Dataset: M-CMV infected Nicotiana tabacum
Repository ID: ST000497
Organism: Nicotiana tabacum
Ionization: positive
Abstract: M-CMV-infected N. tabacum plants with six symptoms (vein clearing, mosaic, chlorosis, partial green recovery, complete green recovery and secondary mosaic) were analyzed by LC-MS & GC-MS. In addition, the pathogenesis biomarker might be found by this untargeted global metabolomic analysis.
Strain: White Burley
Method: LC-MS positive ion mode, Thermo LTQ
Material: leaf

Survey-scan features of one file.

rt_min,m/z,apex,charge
5.27,195.2,2.2e4,-
5.27,160.3,2.1e4,-
5.27,354.3,2.0e4,-
5.27,261.3,1.7e4,-
5.27,668.3,1.7e4,-
5.27,901.1,1.6e4,-
5.27,857.8,1.4e4,-
5.27,961.3,1.3e4,-
5.27,242.3,1.1e4,-
5.28,907.2,3.9e4,-
5.28,247.2,1.7e4,-
5.28,226.3,1.7e4,-
5.28,937.7,1.4e4,-
5.28,108.0,1.2e4,-
5.29,339.5,3.4e4,-
5.29,491.6,1.5e4,-
5.29,263.5,1.2e4,-
5.29,836.9,1.1e4,-
5.30,389.4,3.9e4,-
5.30,332.3,2.8e4,-
5.30,643.0,2.6e4,1
5.30,860.7,2.4e4,-
5.30,642.5,2.4e4,-
5.30,230.2,2.2e4,-
5.30,885.1,2.1e4,-
5.30,852.0,1.7e4,-
5.30,730.9,1.6e4,-
5.30,790.6,1.5e4,-
5.30,930.2,1.4e4,-
5.30,616.7,1.3e4,-
5.30,864.4,1.1e4,-
5.30,259.6,1.1e4,-
5.30,719.9,1.1e4,-
5.30,686.3,1.1e4,-
5.30,917.9,1.0e4,-
5.30,931.7,2.3e4,-
5.30,388.2,1.7e4,-
5.30,921.6,1.7e4,-
5.30,256.3,1.6e4,-
5.30,919.6,1.4e4,1
5.30,768.4,1.3e4,-
5.30,300.2,1.2e4,-
5.30,748.7,1.0e4,-
5.31,327.3,4.8e4,-
5.31,638.8,1.8e4,-
5.31,766.2,1.7e4,-
5.31,935.7,1.2e4,-
5.31,593.0,1.0e4,-
5.32,317.3,3.4e4,-
5.32,267.3,3.0e4,-
5.32,277.4,3.0e4,-
5.32,618.5,2.5e4,-
5.32,623.7,2.3e4,1
5.32,599.1,2.2e4,-
5.32,284.3,2.2e4,-
5.32,787.8,1.9e4,-
5.32,601.5,1.8e4,-
5.32,878.9,1.5e4,-
5.32,771.6,1.4e4,-
5.32,818.9,1.3e4,-
5.32,614.6,1.2e4,-
5.32,844.6,1.1e4,-
5.32,905.5,2.8e4,-
5.32,292.4,2.8e4,-
5.32,567.1,1.8e4,-
5.32,772.8,1.3e4,-
5.32,982.8,1.3e4,1
5.32,751.7,1.1e4,-
5.33,310.2,3.7e4,-
5.33,440.9,3.5e4,-
5.33,577.2,3.1e4,-
5.33,440.5,3.0e4,-
5.33,483.5,2.7e4,-
5.33,352.1,2.6e4,-
5.33,523.9,2.4e4,-
5.33,606.9,2.3e4,1
5.33,405.5,2.1e4,-
5.33,390.6,1.8e4,-
5.33,378.4,1.8e4,-
5.33,617.5,1.4e4,-
5.33,773.8,1.2e4,-
5.33,837.8,1.1e4,-
5.33,784.5,1.1e4,-
5.34,293.3,5.1e4,-
5.34,999.5,1.9e4,-
5.34,687.6,1.5e4,-
5.34,912.7,1.4e4,-
5.34,615.8,1.3e4,-
5.34,764.2,1.2e4,-
5.35,691.1,2.2e4,-
5.35,962.5,1.9e4,-
5.35,282.2,1.9e4,-
5.35,918.8,1.5e4,-
5.35,868.0,1.3e4,-
5.35,449.9,1.0e4,-
5.35,415.3,1.1e4,-
5.36,400.4,4.3e4,-
5.36,200.3,3.5e4,-
5.36,244.2,2.4e4,-
5.36,903.4,2.2e4,-
